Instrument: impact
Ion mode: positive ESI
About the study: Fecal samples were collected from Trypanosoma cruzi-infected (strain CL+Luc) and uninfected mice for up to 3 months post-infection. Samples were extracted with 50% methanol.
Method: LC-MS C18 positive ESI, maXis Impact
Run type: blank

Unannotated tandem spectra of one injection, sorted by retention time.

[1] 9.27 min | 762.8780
mz: [99.086,117.096,157.126,175.137,215.151,233.178,380.251,389.253,409.271,438.294,447.295,467.310,467.814,496.341,496.839,505.341,554.376,563.373,621.414,679.463,737.508,738.511]
abundance: [337,999,406,852,303,640,296,601,637,499,630,543,291,369,302,467,359,442,486,550,424,346]

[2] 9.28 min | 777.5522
mz: [99.086,115.080,117.095,157.127,175.137,186.127,233.177,402.259,431.282,433.282,438.289,438.791,447.301,460.306,467.310,489.318,491.317,496.330,549.353,563.376,665.443,737.511]
abundance: [351,500,725,563,999,454,447,430,383,492,351,378,360,601,458,418,539,498,374,356,314,498]

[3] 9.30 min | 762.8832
mz: [115.080,117.096,137.110,157.127,175.137,186.129,215.150,389.252,409.266,438.290,438.795,447.292,467.309,496.330,505.337,525.353,525.855,563.382,621.420,737.505,738.506,759.533]
abundance: [425,659,452,722,891,704,397,653,554,999,417,936,720,860,480,504,427,543,671,582,454,582]

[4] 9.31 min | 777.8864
mz: [115.081,117.095,157.124,166.133,175.137,186.128,233.178,322.211,380.254,409.271,433.278,438.290,447.296,460.306,467.313,489.326,505.332,518.348,549.359,563.374,607.406,679.457]
abundance: [463,893,618,379,881,999,612,415,369,460,484,993,520,675,445,593,723,497,427,427,397,484]

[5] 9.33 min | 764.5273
mz: [99.085,117.097,157.122,175.137,186.129,233.177,380.246,409.270,438.294,447.296,467.312,467.814,496.335,496.829,505.337,525.358,554.379,563.379,621.416,679.458,737.496,764.529]
abundance: [117,179,120,170,178,117,117,168,176,190,156,136,144,125,111,156,125,127,137,167,137,999]

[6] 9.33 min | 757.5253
mz: [99.086,108.092,115.080,117.096,157.125,175.136,186.130,233.178,380.247,389.254,409.270,438.289,447.297,467.311,496.332,505.336,563.377,621.418,679.464,737.506,754.514,757.522]
abundance: [159,146,171,357,160,304,113,241,121,187,153,191,332,246,207,295,155,182,147,162,137,999]

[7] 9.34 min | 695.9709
mz: [87.050,101.103,117.095,175.138,233.183,261.175,349.197,417.255,438.794,496.334,554.383,675.435,675.956,676.450,695.978]
abundance: [999,115,237,388,181,194,125,139,105,145,141,151,191,119,399]

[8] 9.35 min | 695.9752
mz: [87.050,117.095,157.129,175.138,203.132,233.179,261.171,341.199,409.268,417.254,418.254,424.275,467.312,482.321,563.372,612.916,621.421,649.430,675.445,675.953,693.452,695.967]
abundance: [999,405,101,205,332,210,87,118,90,123,81,102,139,79,106,84,101,86,259,125,81,404]

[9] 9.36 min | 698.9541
mz: [87.050,99.085,175.137,177.120,184.077,200.121,203.131,261.172,319.213,341.204,359.208,417.244,652.449,675.452,675.953,676.455,695.727,695.972,696.222,696.474,696.729,698.956]
abundance: [357,35,47,27,34,28,33,38,35,28,25,28,28,88,62,26,58,115,132,93,46,999]

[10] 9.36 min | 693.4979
mz: [81.035,87.050,99.085,108.090,115.081,117.097,145.093,175.138,203.133,233.180,261.171,399.237,468.793,525.352,533.343,563.360,613.409,675.452,679.443,691.461]
abundance: [125,999,104,101,91,388,116,202,189,173,108,124,88,101,117,85,146,230,89,250]

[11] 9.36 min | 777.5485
mz: [115.080,117.096,157.128,175.135,179.124,186.130,389.254,402.260,431.283,433.280,438.290,447.298,460.299,467.312,491.318,496.337,505.334,525.357,576.389,607.402,665.438,737.507]
abundance: [680,999,361,564,363,375,343,305,371,307,534,439,407,556,321,327,387,441,349,353,327,532]

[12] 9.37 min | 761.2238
mz: [99.087,117.096,157.125,175.137,186.128,389.249,409.268,438.294,447.295,467.315,467.816,496.329,505.341,525.349,554.376,563.378,621.421,679.462,737.502,757.519,758.022,758.526]
abundance: [345,978,489,645,517,469,643,704,580,719,370,487,365,493,368,400,402,652,664,580,999,443]

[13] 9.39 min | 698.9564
mz: [87.050,117.095,175.136,184.075,203.132,229.147,255.158,417.247,438.776,591.368,675.446,675.955,676.463,676.948,695.481,695.969,696.216,696.469,696.721,696.969,697.223,698.953]
abundance: [276,25,23,30,28,33,29,27,23,36,67,47,33,24,39,129,103,145,108,41,41,999]

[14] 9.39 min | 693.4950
mz: [87.050,99.085,115.081,117.094,133.090,175.140,203.131,233.178,319.215,341.195,359.214,371.246,417.263,447.298,467.302,525.874,537.338,574.393,576.900,591.367,690.445,691.468]
abundance: [999,124,150,184,120,111,394,302,142,121,112,112,210,192,149,147,151,142,106,116,161,195]

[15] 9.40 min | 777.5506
mz: [87.050,99.086,108.091,115.080,117.096,131.038,175.136,186.131,233.176,389.255,431.285,489.329,489.822,496.329,505.337,549.359,563.376,621.426,665.443,679.468,723.484,737.511]
abundance: [462,402,293,364,999,431,673,320,557,431,371,329,355,306,368,355,371,337,479,379,295,371]

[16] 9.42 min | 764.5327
mz: [99.085,117.096,175.137,186.126,351.226,380.250,389.252,409.271,409.775,438.289,447.297,467.309,467.813,496.332,496.832,505.332,525.353,554.368,621.423,679.462,737.497,764.528]
abundance: [122,230,164,100,105,108,139,199,105,134,158,224,138,134,96,150,185,95,119,133,134,999]

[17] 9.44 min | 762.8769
mz: [87.050,99.086,117.096,157.107,175.137,186.130,233.178,380.247,389.257,409.266,438.289,447.293,467.310,467.815,496.332,505.335,525.350,554.374,563.380,621.419,679.456,737.500]
abundance: [242,336,999,285,709,373,459,286,382,564,353,531,538,411,415,460,317,333,436,548,427,494]

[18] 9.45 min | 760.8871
mz: [117.095,157.125,175.136,233.177,380.247,389.256,409.270,409.772,438.290,438.796,447.294,467.311,467.815,496.332,496.834,505.334,525.359,554.878,563.379,621.417,679.461,737.502]
abundance: [999,370,526,505,530,430,550,379,653,439,656,612,388,547,457,481,547,415,547,462,370,597]

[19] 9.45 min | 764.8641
mz: [117.096,175.137,186.128,233.179,380.251,409.269,409.768,438.291,447.294,467.315,467.809,496.333,505.339,525.351,554.377,563.377,583.396,621.418,679.459,737.502,738.504,764.863]
abundance: [186,143,116,136,114,222,118,240,209,293,120,304,148,204,136,174,116,111,161,141,141,999]

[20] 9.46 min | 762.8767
mz: [99.085,115.080,117.095,175.138,186.128,233.180,313.198,380.247,389.254,409.269,438.288,447.295,467.311,496.331,496.834,505.337,525.351,563.373,621.421,679.463,737.501,738.508]
abundance: [383,373,999,698,428,489,386,484,481,587,759,746,668,810,511,748,528,533,561,649,793,335]

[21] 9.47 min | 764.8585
mz: [117.096,157.126,175.136,233.179,389.256,409.267,438.290,438.789,447.295,467.310,496.332,496.833,505.334,525.351,554.373,563.377,583.395,621.416,679.456,737.508,738.506,764.865]
abundance: [299,146,266,108,129,180,275,235,191,198,248,166,214,218,186,107,112,223,166,225,108,999]

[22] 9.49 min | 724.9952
mz: [87.049,115.078,117.095,133.088,157.128,175.137,200.125,203.131,233.178,255.157,291.220,336.070,359.217,417.253,505.329,573.357,591.372,704.473,704.974,721.478,721.749]
abundance: [999,140,260,129,134,234,129,402,129,103,107,100,100,112,118,103,134,215,256,140,116]

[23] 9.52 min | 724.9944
mz: [81.039,87.050,88.053,99.087,117.095,145.090,157.127,175.137,197.115,200.127,203.132,261.178,341.191,417.246,475.289,649.415,704.469,704.974,707.456,721.477,721.735,722.229]
abundance: [69,999,59,116,142,73,80,74,60,124,291,71,70,70,94,68,87,93,66,114,99,68]

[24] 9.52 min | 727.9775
mz: [81.038,87.049,89.066,101.102,117.095,133.091,145.089,157.125,175.139,200.123,203.130,229.146,255.159,291.219,319.214,417.244,475.284,591.383,685.209,704.472,704.968,727.974]
abundance: [27,294,18,19,49,21,30,18,20,17,54,17,18,20,18,37,21,17,19,34,34,999]

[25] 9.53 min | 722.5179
mz: [87.050,88.053,99.087,115.081,117.096,145.090,175.137,200.126,203.132,233.175,261.176,417.249,475.295,577.379,649.426,685.214,704.467,704.978,706.737,707.476,720.492,720.995]
abundance: [999,74,82,74,152,136,149,60,244,72,102,101,64,72,64,86,84,81,68,65,62,72]

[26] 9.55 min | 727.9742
mz: [87.050,117.098,145.090,175.135,200.126,203.130,255.165,341.199,389.240,399.244,417.246,438.293,475.288,525.356,533.333,591.371,651.439,704.479,704.966,705.479,708.453,727.976]
abundance: [179,45,49,43,50,80,34,35,28,28,41,25,23,23,43,32,23,37,35,25,28,999]

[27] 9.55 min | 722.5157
mz: [81.037,87.050,115.080,117.097,145.092,157.130,175.136,203.131,233.175,261.170,380.244,467.305,475.289,487.319,505.332,548.363,649.401,704.475,720.992]
abundance: [81,999,108,303,146,103,210,266,90,111,83,82,77,77,152,78,75,135,166]

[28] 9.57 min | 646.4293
mz: [81.039,99.086,115.081,117.098,157.127,184.893,215.170,295.196,353.228,389.256,429.283,487.327,527.356,583.398,623.425,635.430,644.090,644.413,646.428]
abundance: [42,67,50,50,84,49,49,39,38,39,40,49,38,52,91,38,57,42,999]

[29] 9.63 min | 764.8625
mz: [117.096,175.137,186.127,380.249,389.255,409.269,438.292,438.792,447.293,467.310,467.812,496.332,496.837,505.338,525.355,554.375,563.376,583.397,621.415,679.457,737.505,764.866]
abundance: [187,132,101,139,146,195,244,125,127,239,129,214,104,114,168,167,112,94,118,161,164,999]

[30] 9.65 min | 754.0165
mz: [87.049,108.091,115.080,117.095,157.107,157.126,175.137,186.129,203.131,233.178,380.249,389.254,409.268,438.293,447.295,467.312,467.818,496.333,505.337,554.375,621.422,737.499]
abundance: [999,214,170,596,168,297,579,239,406,270,161,206,196,333,347,276,205,306,190,180,178,224]

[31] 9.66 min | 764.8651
mz: [99.085,117.096,157.126,175.136,380.250,389.255,409.269,438.291,447.295,467.312,467.815,496.333,496.834,505.337,525.352,554.373,563.376,583.392,621.420,679.461,737.504,764.865]
abundance: [105,168,103,120,151,171,198,271,201,240,110,136,115,154,193,140,124,109,179,165,176,999]

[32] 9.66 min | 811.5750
mz: [89.067,99.086,115.078,117.096,157.125,175.138,176.143,186.130,233.179,291.217,389.256,424.273,438.288,447.297,453.300,482.320,505.339,569.882,598.406,621.421,709.474,795.540]
abundance: [232,287,293,999,293,930,306,477,427,285,280,297,357,273,355,247,240,306,254,273,249,266]

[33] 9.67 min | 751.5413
mz: [87.050,99.085,108.093,115.080,117.096,137.110,157.127,175.136,186.128,203.132,229.148,233.178,291.220,389.253,417.245,447.296,505.332,563.381,621.425,679.461,733.495,737.503]
abundance: [999,166,119,242,561,113,307,532,144,274,162,334,166,204,132,134,211,160,188,166,153,165]

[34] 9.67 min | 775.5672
mz: [87.050,108.091,117.097,157.124,175.139,233.180,375.241,389.253,402.263,431.283,431.790,433.280,438.285,447.292,460.302,467.308,489.322,496.334,505.334,525.358,547.363,665.453]
abundance: [549,450,999,361,756,587,411,358,402,482,389,365,378,493,495,369,397,397,410,384,384,380]

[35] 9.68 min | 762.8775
mz: [99.086,117.096,157.127,175.137,186.129,233.180,380.249,389.254,409.268,438.292,447.295,467.312,496.331,496.836,505.335,525.351,525.855,554.375,563.378,621.417,679.463,737.497]
abundance: [368,999,335,694,450,467,488,498,558,698,688,638,652,384,704,559,327,481,528,630,561,554]

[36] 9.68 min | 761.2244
mz: [117.096,175.137,186.129,233.179,380.248,389.254,409.269,438.290,447.295,467.312,467.813,496.333,505.335,525.350,554.376,563.380,583.397,621.418,679.462,737.498,757.498,758.003]
abundance: [824,761,520,546,571,695,721,823,649,999,480,753,724,702,602,520,400,508,757,571,809,542]

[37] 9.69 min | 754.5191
mz: [87.050,99.086,115.080,117.095,157.124,175.138,200.124,203.130,233.179,409.270,438.282,438.790,447.296,467.314,475.293,496.337,505.336,525.358,525.856,563.374,679.459,737.508]
abundance: [999,201,232,619,241,366,183,420,370,240,341,165,285,242,141,220,225,163,165,215,175,308]

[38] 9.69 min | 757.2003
mz: [87.049,99.086,108.091,115.080,117.096,157.127,175.137,186.127,233.178,389.253,409.270,438.293,447.295,467.310,496.332,505.335,525.355,563.381,583.393,621.418,679.460,737.502]
abundance: [874,344,413,333,999,482,650,347,585,467,531,470,617,454,630,752,302,634,386,593,488,523]

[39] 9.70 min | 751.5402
mz: [87.050,99.084,108.091,115.080,117.096,157.125,175.137,186.130,203.133,233.178,244.170,261.174,291.220,313.201,389.251,417.258,447.294,496.323,505.337,563.375,621.419,737.500]
abundance: [999,223,288,181,810,234,537,155,307,312,183,138,127,142,159,129,194,151,193,316,225,182]

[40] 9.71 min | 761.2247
mz: [117.096,157.125,175.137,380.251,389.253,409.272,409.771,438.288,447.295,467.312,467.814,496.333,496.832,505.338,525.353,554.375,563.378,621.418,679.458,737.503,757.498,757.996]
abundance: [827,439,483,549,497,673,408,999,790,769,407,819,496,542,554,519,507,686,800,835,494,518]

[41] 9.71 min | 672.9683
mz: [87.050,108.089,115.080,117.096,157.127,233.179,389.248,409.271,424.277,429.282,438.285,446.294,447.294,467.313,482.310,487.319,496.336,612.918,621.413,669.436,669.932,670.436]
abundance: [293,278,227,770,951,296,255,229,186,198,198,216,304,231,220,183,214,186,192,673,999,602]

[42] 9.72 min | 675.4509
mz: [87.050,99.083,115.080,117.096,157.127,175.136,371.242,389.244,438.289,438.797,453.292,454.289,460.309,467.313,475.304,525.354,540.355,554.374,583.391,673.459,673.712,675.450]
abundance: [130,68,69,60,184,75,58,47,51,57,47,49,54,48,66,60,68,64,86,129,210,999]

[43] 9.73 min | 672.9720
mz: [87.049,99.086,115.081,117.095,157.128,175.137,233.178,255.160,402.261,409.277,424.273,438.297,447.293,467.312,490.323,511.341,525.359,526.342,621.418,669.434,669.936,670.437]
abundance: [348,348,306,641,999,399,368,208,221,249,267,210,236,265,220,294,225,197,203,460,465,543]

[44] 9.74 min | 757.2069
mz: [87.050,99.086,115.081,117.097,157.128,175.138,186.129,233.176,313.204,380.249,389.256,409.271,438.292,447.294,467.308,496.334,505.336,525.354,563.376,621.420,679.462,737.503]
abundance: [505,435,365,840,549,999,500,411,334,416,598,425,452,744,440,518,894,458,460,625,479,720]

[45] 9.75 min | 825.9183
mz: [81.036,99.085,115.081,117.096,157.128,175.133,186.127,233.177,371.243,388.250,405.245,446.285,463.289,467.315,496.340,504.325,563.383,591.390,679.459,737.504,811.544,823.534]
abundance: [250,551,487,999,357,599,354,453,194,206,219,309,207,224,212,184,272,209,184,300,222,188]

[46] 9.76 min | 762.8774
mz: [115.080,117.096,157.126,175.137,186.128,233.178,380.248,389.253,409.271,438.291,438.791,447.294,467.311,467.814,496.332,496.836,505.336,525.352,563.375,621.419,679.461,737.502]
abundance: [337,999,525,814,467,426,458,642,727,782,383,763,963,497,755,445,832,597,631,666,834,937]

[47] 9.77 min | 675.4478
mz: [87.051,99.085,115.078,117.096,157.127,175.136,233.175,389.259,424.281,429.285,438.792,447.295,467.311,496.330,525.346,554.376,563.382,583.396,612.922,673.458,673.711,675.449]
abundance: [53,63,66,91,117,103,65,59,54,53,60,71,67,75,67,81,61,64,61,214,190,999]

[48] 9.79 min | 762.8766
mz: [99.085,117.096,157.107,157.127,175.137,186.128,380.250,389.252,409.270,438.289,438.793,447.294,467.310,467.816,496.330,505.334,525.352,554.374,563.377,621.417,679.463,737.505]
abundance: [476,991,388,417,842,611,631,614,579,702,364,999,634,515,682,761,675,470,657,702,837,779]

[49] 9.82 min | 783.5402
mz: [87.050,99.085,117.095,157.128,175.136,200.127,203.130,233.177,438.292,475.290,505.330,621.418,737.499,762.516,764.193,764.537,764.861,765.194,779.538,779.872,780.202,783.537]
abundance: [999,113,269,126,176,189,354,133,111,109,120,131,130,130,318,285,207,104,150,255,161,384]

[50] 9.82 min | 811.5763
mz: [87.050,99.086,115.079,117.096,157.127,175.137,186.127,233.179,395.256,395.758,438.291,447.295,467.305,477.304,496.334,511.329,525.353,540.357,593.395,598.398,767.511,795.546]
abundance: [467,405,272,999,410,680,266,505,293,236,304,299,320,250,232,344,242,256,277,235,242,253]

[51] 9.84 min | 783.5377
mz: [87.049,99.084,117.095,145.089,157.127,175.137,186.129,200.125,203.133,233.177,438.289,447.291,467.313,496.330,737.501,762.512,764.196,764.528,764.866,779.870,780.204,783.539]
abundance: [999,154,466,158,160,208,131,133,384,162,220,123,202,126,167,160,493,437,217,326,319,473]

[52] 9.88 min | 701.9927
mz: [99.087,108.093,115.081,117.096,133.091,157.126,175.138,226.960,233.177,355.072,424.775,681.473,685.214,698.454,698.955,699.462,699.728,699.976,700.226]
abundance: [160,194,174,305,143,520,185,147,189,150,145,258,258,923,723,999,315,217,221]

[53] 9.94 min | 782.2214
mz: [87.049,115.081,117.096,175.137,195.150,233.178,380.246,409.267,438.288,447.298,496.334,505.336,525.348,621.419,679.456,737.505,764.195,778.868,779.203,779.539,779.866,780.219]
abundance: [705,243,476,432,231,243,232,333,417,423,323,315,238,425,260,270,520,460,973,999,342,262]

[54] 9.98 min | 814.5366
mz: [87.049,117.095,175.135,203.132,229.148,233.179,424.277,438.291,453.292,482.323,511.334,525.855,540.366,540.864,569.380,627.423,737.505,764.863,795.548,812.571,812.893,814.541]
abundance: [364,75,44,126,45,48,54,119,45,70,70,43,59,48,54,46,48,44,45,63,671,999]

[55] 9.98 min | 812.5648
mz: [87.050,99.086,115.082,117.096,157.126,175.137,203.132,233.178,371.243,389.255,409.272,424.277,447.297,453.296,482.311,505.332,511.332,540.358,554.371,621.425,679.470,795.549]
abundance: [999,222,297,656,297,655,489,347,190,199,279,221,174,197,255,188,242,286,188,180,184,193]

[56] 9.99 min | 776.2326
mz: [87.050,99.086,115.081,117.095,175.138,223.067,225.049,233.181,285.011,299.066,301.065,355.073,356.075,357.067,359.031,360.027,371.105,372.100,373.101,429.089,447.295,505.340]
abundance: [124,151,139,195,208,351,135,205,125,410,115,999,321,146,381,126,309,143,115,247,165,140]

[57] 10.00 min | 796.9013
mz: [99.085,108.091,117.096,157.127,175.137,186.129,233.181,431.285,433.283,438.283,447.301,467.318,489.328,496.332,505.339,525.356,547.357,621.412,679.461,723.494,737.504,793.491]
abundance: [432,808,999,437,839,714,585,519,480,435,447,524,427,452,470,465,465,539,458,473,412,437]

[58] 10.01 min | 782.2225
mz: [87.049,117.096,175.136,186.126,389.253,438.290,438.794,447.300,467.815,496.333,505.333,525.354,525.855,554.374,563.378,621.421,679.466,737.502,764.195,778.872,779.202,779.529]
abundance: [999,813,765,408,419,624,522,478,467,650,623,655,418,521,481,484,483,524,416,438,809,680]

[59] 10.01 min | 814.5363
mz: [87.049,99.087,117.095,157.128,175.137,203.133,261.172,438.793,447.296,453.291,467.312,482.320,511.341,511.846,525.350,569.379,709.478,764.203,764.531,812.540,812.893,814.537]
abundance: [236,51,73,98,89,64,55,57,70,54,61,57,72,65,81,62,61,60,69,54,771,999]

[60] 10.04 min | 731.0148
mz: [81.037,99.085,115.082,117.094,157.127,175.136,215.167,233.182,438.284,496.331,525.363,554.382,598.411,621.415,679.460,710.498,727.480,727.993,728.249,728.498,728.762,728.971]
abundance: [220,185,228,253,586,298,324,235,228,248,192,178,187,194,176,244,612,999,345,689,202,235]

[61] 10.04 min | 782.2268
mz: [87.050,117.096,157.107,175.136,233.181,389.252,409.269,438.291,447.293,467.312,467.811,496.334,505.339,525.354,554.380,563.382,621.419,737.507,764.537,778.870,779.211,779.541]
abundance: [731,996,439,999,429,458,582,722,665,785,500,640,799,464,486,785,472,737,599,527,856,635]

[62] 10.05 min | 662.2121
mz: [81.037,87.048,115.080,117.096,175.137,233.179,409.272,435.261,438.291,447.291,467.314,496.332,497.320,505.331,518.338,525.356,525.866,548.366,555.369,576.391,607.407,621.418]
abundance: [530,675,552,999,613,635,977,583,990,561,508,719,429,609,631,491,513,587,627,618,570,421]

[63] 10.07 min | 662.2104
mz: [87.050,99.086,115.083,117.096,157.127,175.137,186.133,331.215,409.271,419.264,438.288,447.292,467.305,505.335,518.351,525.352,525.859,547.364,548.367,554.359,576.388,621.419]
abundance: [330,342,360,660,445,315,357,300,690,306,999,291,424,406,436,681,336,330,354,518,339,406]
